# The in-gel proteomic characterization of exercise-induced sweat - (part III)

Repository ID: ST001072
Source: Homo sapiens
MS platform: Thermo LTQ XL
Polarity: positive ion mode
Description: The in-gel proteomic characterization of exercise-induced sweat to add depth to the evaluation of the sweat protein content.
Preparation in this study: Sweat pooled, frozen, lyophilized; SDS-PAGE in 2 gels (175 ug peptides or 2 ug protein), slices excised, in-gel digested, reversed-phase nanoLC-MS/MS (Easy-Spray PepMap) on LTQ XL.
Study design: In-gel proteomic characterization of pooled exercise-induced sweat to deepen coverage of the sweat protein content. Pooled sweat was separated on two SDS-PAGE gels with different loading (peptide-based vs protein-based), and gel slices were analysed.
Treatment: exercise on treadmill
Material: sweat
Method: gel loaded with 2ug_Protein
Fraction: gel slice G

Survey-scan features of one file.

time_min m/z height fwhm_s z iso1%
22.24 472.982 3.1e4 153 - -
22.24 1496.159 3.0e4 116 - -
22.24 891.021 2.9e4 152 - -
22.24 924.020 2.9e4 150 - -
22.24 1329.086 2.8e4 124 - -
22.24 491.099 2.6e4 71 - -
22.24 1381.109 2.5e4 85 - -
22.24 855.124 2.5e4 123 - -
22.24 972.424 2.4e4 36 - -
22.24 371.075 2.0e4 109 - -
22.24 893.027 1.9e4 65 - -
22.37 443.064 3.5e4 53 - -
22.37 582.108 3.1e4 94 - -
22.37 886.027 2.4e4 130 - -
22.37 1383.098 2.0e4 56 - -
22.37 437.069 1.8e4 92 - -
22.50 1319.211 4.1e4 101 1 45
22.50 905.022 4.0e4 122 - -
22.50 1495.662 3.9e4 94 - -
22.50 997.041 3.4e4 136 - -
22.50 943.054 3.3e4 145 - -
22.50 862.581 3.3e4 27 - -
22.50 1910.263 3.1e4 41 - -
22.50 1702.723 2.9e4 71 - -
22.50 979.065 2.8e4 112 - -
22.50 1123.232 2.5e4 63 - -
22.50 1695.687 2.4e4 86 2 103
22.50 1506.147 2.4e4 48 - -
22.59 1362.099 3.6e4 152 1 78
22.59 1694.190 3.5e4 94 - -
22.59 1497.648 3.1e4 71 - -
22.59 1705.691 3.0e4 79 - -
22.59 1064.613 2.9e4 64 - -
22.59 898.024 2.7e4 124 - -
22.59 1481.700 2.7e4 79 - -
22.59 642.067 2.3e4 84 - -
22.59 901.156 2.3e4 112 - -
22.59 978.071 2.2e4 143 - -
22.59 1376.153 2.0e4 56 - -
22.70 1752.240 4.1e4 116 1 133
22.70 1703.691 3.8e4 64 2 193
22.70 937.984 2.7e4 186 - -
22.70 538.081 2.5e4 115 - -
22.70 1078.091 2.5e4 56 - -
22.70 943.975 2.1e4 105 - -
22.70 1515.712 1.8e4 93 - -
22.80 1493.658 4.2e4 107 1 114
22.80 929.036 4.2e4 180 - -
22.80 1316.071 4.1e4 122 1 87
22.80 1072.605 4.0e4 71 - -
22.80 901.035 3.6e4 49 - -
22.80 557.019 3.5e4 150 - -
22.80 1328.079 3.2e4 130 - -
22.80 925.016 3.0e4 179 - -
22.80 1359.087 3.0e4 137 1 72
22.80 1698.733 2.4e4 64 1 167
22.80 800.073 1.8e4 41 - -
22.93 1693.202 4.2e4 64 - -
22.93 1353.050 3.9e4 145 1 76
22.93 406.027 3.9e4 160 - -
22.93 905.080 3.2e4 175 - -
22.93 1505.648 3.0e4 79 - -
22.93 1063.117 2.9e4 44 - -
22.93 1498.641 2.9e4 52 2 114
22.93 1912.729 2.5e4 48 - -
22.93 1913.209 2.2e4 43 - -
22.93 471.971 1.7e4 116 - -
23.05 907.028 4.2e4 134 - -
23.05 1273.639 4.2e4 122 2 118
23.05 1754.239 3.3e4 109 1 100
23.18 421.089 4.2e4 114 - -
23.18 1480.697 3.7e4 94 - -
23.18 1483.164 3.7e4 79 - -
23.18 1275.637 3.2e4 86 - -
23.18 509.946 2.9e4 210 - -
23.18 1327.081 2.7e4 46 - -
23.18 704.129 1.8e4 45 - -
23.31 1725.174 4.0e4 123 1 81
23.31 883.059 3.5e4 181 - -
23.31 1079.093 3.4e4 92 - -
23.31 958.940 2.8e4 38 1 93
23.31 1289.617 2.5e4 86 - -
23.31 560.064 2.2e4 89 - -
23.43 939.085 2.7e4 97 - -
23.43 1500.640 2.6e4 64 - -
23.43 1352.051 2.5e4 37 - -
23.43 1285.640 2.4e4 79 - -
23.43 1276.173 2.3e4 59 - -
23.56 944.048 4.2e4 109 - -
23.67 691.354 3.4e4 89 - -
23.67 510.953 3.1e4 174 - -
23.67 449.089 1.8e4 126 - -
23.77 454.265 3.3e4 73 - -
23.77 940.995 3.1e4 145 - -
23.77 658.106 3.1e4 59 - -
23.77 511.941 2.7e4 74 - -
23.77 866.464 2.2e4 59 - -
23.77 680.088 2.1e4 66 - -
23.85 1473.386 4.1e4 22 - -
23.85 429.943 3.0e4 209 - -
23.85 452.010 2.4e4 209 - -
23.85 383.228 2.3e4 29 - -
23.85 979.065 2.0e4 44 - -
23.85 512.950 1.9e4 59 - -
23.94 449.052 2.7e4 155 - -
24.03 488.979 2.9e4 161 - -
24.03 999.067 2.2e4 73 - -
24.03 500.967 2.0e4 66 - -
24.03 1702.220 1.9e4 41 - -
24.03 408.995 1.6e4 132 - -
24.16 856.524 4.1e4 38 - -
24.16 468.070 3.4e4 89 - -
24.16 502.968 3.4e4 125 - -
24.16 630.075 2.4e4 97 - -
24.16 431.042 2.4e4 155 - -
24.16 775.390 2.4e4 50 - -
24.16 508.986 2.0e4 87 - -
24.16 427.989 1.6e4 80 - -
24.28 558.288 3.7e4 45 2 62
24.28 480.968 2.4e4 30 - -
24.28 433.244 1.5e4 73 - -
24.28 856.121 1.4e4 73 - -
24.28 419.042 1.3e4 148 - -
24.28 487.976 1.3e4 63 - -
24.41 500.998 2.2e4 102 - -
24.41 473.088 2.2e4 73 - -
24.54 880.037 4.2e4 110 - -
24.54 630.320 4.1e4 29 - -
24.54 684.121 3.8e4 75 - -
24.54 1061.508 2.8e4 37 - -
24.54 446.089 2.8e4 117 - -
24.54 445.312 2.3e4 111 - -
24.54 700.414 2.1e4 65 - -
24.54 614.082 1.4e4 37 - -
24.54 518.977 9.5e3 73 - -
24.65 753.422 2.4e4 95 - -
24.65 419.078 2.0e4 96 - -
24.65 444.280 1.6e4 51 - -
24.78 668.145 2.6e4 164 - -
24.78 489.083 2.3e4 89 - -
24.78 579.014 2.0e4 58 - -
24.78 873.080 1.3e4 51 - -
24.78 424.037 9.7e3 66 - -
24.90 647.264 2.7e4 36 - -
24.90 690.127 2.0e4 164 - -
24.90 734.299 1.5e4 58 - -
24.90 362.020 1.2e4 157 - -
24.90 821.083 1.1e4 59 - -
25.02 839.437 3.2e4 29 - -
25.02 511.065 2.3e4 156 - -
25.02 441.023 2.2e4 118 - -
25.02 441.060 1.9e4 126 - -
25.02 466.005 1.3e4 134 - -
25.02 477.008 1.2e4 118 - -
25.14 704.380 3.1e4 44 - -
25.14 796.421 2.9e4 21 - -
25.14 455.025 1.2e4 96 - -
25.26 515.257 2.1e4 59 - -
25.26 513.081 1.4e4 111 - -
25.26 536.270 1.1e4 73 - -
25.38 422.042 4.2e4 141 - -
25.38 459.988 4.0e4 155 - -
25.38 446.000 2.6e4 111 - -
25.38 476.986 1.8e4 89 - -
25.38 521.060 1.4e4 67 - -
25.38 545.040 1.2e4 89 - -
25.51 853.129 1.3e4 52 - -
25.63 900.159 3.2e4 30 - -
25.63 724.993 3.1e4 60 - -
25.63 1301.656 2.9e4 30 - -
25.63 646.977 1.9e4 68 - -
25.63 487.025 1.6e4 127 - -
25.63 355.080 1.5e4 38 - -
25.63 384.003 1.4e4 127 - -
25.63 993.108 1.4e4 38 - -
25.63 634.958 1.1e4 68 - -
25.63 722.098 1.0e4 67 - -
25.63 516.987 8.5e3 113 - -
25.76 929.454 2.4e4 75 - -
25.76 558.323 1.9e4 45 - -
25.76 618.999 1.5e4 53 - -
25.76 523.058 1.2e4 59 - -
25.76 637.978 9.3e3 60 - -
25.89 864.384 3.1e4 53 - -
25.89 424.017 2.2e4 175 - -
25.89 555.043 1.4e4 68 - -
25.89 543.042 1.3e4 74 - -
25.89 518.251 1.2e4 37 - -
25.89 619.965 1.0e4 45 - -
25.89 501.014 9.8e3 91 - -
25.89 378.053 8.3e3 91 - -
26.01 611.282 3.8e4 30 3 123
26.01 1021.688 2.9e4 30 - -
26.01 927.411 2.0e4 37 - -
26.01 768.036 2.0e4 37 - -
26.01 746.055 1.8e4 52 - -
26.01 770.035 1.8e4 37 - -
26.01 577.043 1.3e4 68 - -
26.01 639.000 1.2e4 60 - -
26.13 455.096 3.3e4 44 - -
26.13 425.008 3.3e4 191 - -
26.13 610.999 2.9e4 83 - -
26.13 438.978 2.4e4 98 - -
26.13 400.034 1.9e4 135 - -
26.13 507.032 1.6e4 119 - -
26.13 618.052 1.5e4 153 - -
26.13 519.137 8.5e3 68 - -
26.26 426.013 2.8e4 160 - -
26.26 642.966 2.3e4 45 - -
26.26 454.950 1.5e4 213 - -
26.26 447.995 1.3e4 60 - -
26.26 369.121 8.0e3 44 - -
26.38 361.024 1.2e4 325 - -
26.51 753.868 2.8e4 38 - -
26.51 424.990 2.6e4 190 - -
26.51 595.294 2.2e4 30 - -
26.51 504.105 1.3e4 440 - -
26.51 552.971 1.2e4 137 - -
26.63 864.639 2.8e4 38 - -
26.63 796.413 2.7e4 53 - -
26.76 444.996 3.5e4 151 - -
26.76 655.314 3.0e4 45 - -
26.76 512.196 2.0e4 121 - -
26.76 431.084 1.4e4 468 - -
26.76 559.122 1.0e4 53 - -
26.89 603.945 2.9e4 23 - -
27.14 1104.173 2.3e4 31 - -
27.14 666.129 1.2e4 31 - -
27.14 497.965 1.2e4 162 - -
27.27 704.838 3.0e4 31 - -
27.27 1126.154 1.7e4 31 - -
27.27 378.015 1.4e4 222 - -
27.27 686.136 1.3e4 55 - -
27.40 753.459 3.8e4 24 - -
27.40 640.375 3.2e4 24 - -
27.40 389.990 3.1e4 154 - -
27.40 714.275 2.6e4 39 1 44
27.40 399.945 2.1e4 154 - -
27.40 706.291 2.0e4 31 - -
27.40 430.887 1.1e4 185 - -
27.40 1312.671 1.0e4 47 - -
27.40 399.998 1.0e4 124 - -
27.40 432.884 9.3e3 38 - -
27.40 489.054 7.0e3 54 - -
27.53 1163.069 4.0e4 31 - -
27.53 499.238 4.0e4 55 2 72
27.53 865.429 4.0e4 31 1 40
27.53 427.192 3.8e4 47 - -
27.53 519.731 3.4e4 31 - -
27.53 920.431 3.2e4 31 1 45
27.53 1038.456 2.4e4 47 - -
27.53 672.330 1.9e4 39 - -
27.53 464.260 1.6e4 39 - -
27.53 528.190 1.3e4 39 - -
27.53 411.010 1.0e4 116 - -
27.53 475.105 7.4e3 54 - -
27.66 711.340 4.3e4 23 - -
27.66 702.309 3.5e4 23 - -
27.66 539.035 1.4e4 86 - -
27.66 371.980 1.1e4 162 - -
27.66 1427.160 1.1e4 54 - -
27.80 420.014 3.3e4 39 - -
27.80 426.208 2.7e4 54 - -
27.80 419.213 2.7e4 31 - -
27.80 559.019 1.7e4 55 - -
27.80 537.037 1.7e4 70 - -
27.80 828.447 1.6e4 86 - -
27.80 561.017 1.5e4 78 - -
27.80 504.747 1.2e4 54 - -
27.80 431.017 1.2e4 131 - -
27.80 411.029 9.5e3 47 - -
27.80 446.118 9.0e3 108 - -
27.80 519.137 6.7e3 84 - -
27.80 708.119 5.9e3 47 - -
27.92 646.776 2.8e4 23 - -
27.92 769.689 2.8e4 23 - -
27.92 584.064 1.4e4 39 - -
27.92 562.082 1.1e4 85 - -
27.92 419.949 6.5e3 138 - -
27.92 605.017 6.2e3 131 - -
28.05 387.052 3.8e4 139 - -
28.05 684.122 3.2e4 62 - -
28.05 383.973 2.6e4 184 - -
28.05 706.105 1.8e4 46 - -
28.05 363.053 1.6e4 161 - -
28.18 430.087 1.8e4 381 - -
28.18 399.016 1.5e4 147 - -
28.18 398.032 1.5e4 116 - -
28.18 645.003 9.6e3 46 - -
28.31 529.058 2.0e4 84 - -
28.31 381.005 1.1e4 162 - -
28.44 826.466 3.8e4 24 - -
28.44 383.021 2.1e4 115 - -
28.44 507.076 2.1e4 69 - -
28.44 422.993 1.1e4 131 - -
28.44 489.054 7.6e3 92 - -
28.57 426.985 1.1e4 147 - -
28.57 654.982 9.4e3 124 - -
28.57 474.956 8.2e3 39 - -
28.71 625.024 1.5e4 147 - -
28.83 845.401 4.2e4 46 - -
28.83 603.278 4.2e4 38 - -
28.83 427.301 4.2e4 54 - -
28.83 481.255 3.5e4 22 - -
28.83 603.947 2.3e4 22 - -
28.83 859.423 2.2e4 38 - -
28.83 409.291 2.1e4 54 - -
28.83 432.013 1.2e4 116 - -
28.94 410.032 3.8e4 85 - -
28.94 371.315 1.8e4 402 - -
28.94 403.952 1.3e4 212 - -
28.94 866.394 9.0e3 46 - -
28.94 461.107 8.4e3 69 - -
29.07 762.851 3.9e4 30 2 79
29.07 588.289 2.2e4 132 - -
29.07 775.368 2.1e4 61 2 74
29.07 418.994 7.8e3 189 - -
29.07 717.839 6.9e3 85 - -
29.20 577.124 1.0e4 327 - -
29.33 375.992 3.7e4 249 - -
29.33 629.030 2.4e4 180 - -
29.33 1000.452 1.8e4 31 - -
29.33 355.986 1.1e4 218 - -
29.33 531.052 7.3e3 45 - -
29.46 1281.835 2.0e4 39 - -
29.46 373.996 1.3e4 234 - -
29.46 372.099 8.9e3 272 - -
29.59 444.219 3.5e4 39 - -
29.59 1026.496 3.3e4 55 - -
29.59 847.463 2.3e4 31 - -
29.59 585.371 1.3e4 47 - -
29.59 661.339 1.2e4 110 - -
29.59 560.969 1.2e4 196 - -
29.59 427.192 9.7e3 47 - -
29.72 366.138 4.2e4 372 - -
29.72 572.015 3.6e4 204 - -
29.72 593.825 3.0e4 24 2 56
29.72 495.050 2.0e4 111 - -
29.72 706.066 1.9e4 63 - -
29.72 726.070 1.5e4 63 - -
29.72 557.303 1.5e4 39 - -
29.72 529.019 1.2e4 86 - -
29.72 426.207 8.4e3 86 - -
29.72 1191.957 7.9e3 78 - -
29.85 704.789 1.6e4 40 - -
29.85 361.198 1.0e4 94 - -
29.85 473.070 8.2e3 63 - -
29.85 446.118 8.0e3 180 - -
29.98 429.220 1.4e4 102 - -
29.98 599.266 1.2e4 55 - -
29.98 640.945 9.6e3 218 - -
29.98 574.011 9.2e3 134 - -
29.98 578.032 8.4e3 55 - -
30.11 1002.501 3.8e4 32 2 96
30.11 666.320 3.3e4 47 2 61
30.11 600.257 1.9e4 63 - -
30.11 509.020 1.4e4 117 - -
30.11 872.952 1.4e4 120 - -
30.11 451.973 1.2e4 242 - -
30.11 515.037 1.1e4 143 - -
30.11 588.790 8.9e3 78 - -
30.11 367.142 5.8e3 39 - -
30.24 612.382 3.3e4 40 - -
30.24 912.938 2.4e4 24 - -
30.24 442.276 1.9e4 31 - -
30.24 609.295 1.9e4 31 - -
30.24 780.029 1.8e4 143 - -
30.24 798.855 1.4e4 126 - -
30.24 547.996 1.0e4 102 - -
30.37 669.339 2.2e4 47 - -
30.37 1019.490 8.4e3 79 - -
30.37 445.938 8.4e3 125 - -
30.51 555.025 2.7e4 172 - -
30.51 684.121 2.1e4 71 - -
30.51 706.104 2.0e4 39 - -
30.51 551.013 1.4e4 151 - -
30.63 611.025 2.0e4 196 - -
30.63 675.381 1.6e4 48 - -
30.63 443.039 6.9e3 56 - -
30.76 778.861 3.8e4 63 - -
30.76 696.402 1.9e4 39 - -
30.90 494.059 2.3e4 102 - -
31.03 983.425 1.5e4 49 - -
31.03 380.021 1.2e4 312 - -
31.03 1021.402 1.1e4 41 - -
31.03 453.341 1.1e4 56 - -
31.03 376.968 5.8e3 49 - -
31.17 764.374 1.7e4 33 - -
31.17 446.051 1.0e4 111 - -
31.17 369.121 7.0e3 56 - -
31.30 951.482 2.8e4 33 - -
31.30 1062.480 2.6e4 56 - -
31.30 954.024 2.3e4 25 - -
31.30 426.046 1.7e4 149 - -
31.30 828.426 1.6e4 48 - -
31.30 493.961 1.1e4 234 - -
31.30 694.330 6.8e3 48 - -
31.44 523.031 1.1e4 64 - -
31.58 846.438 4.2e4 32 - -
31.58 954.108 2.3e4 24 - -
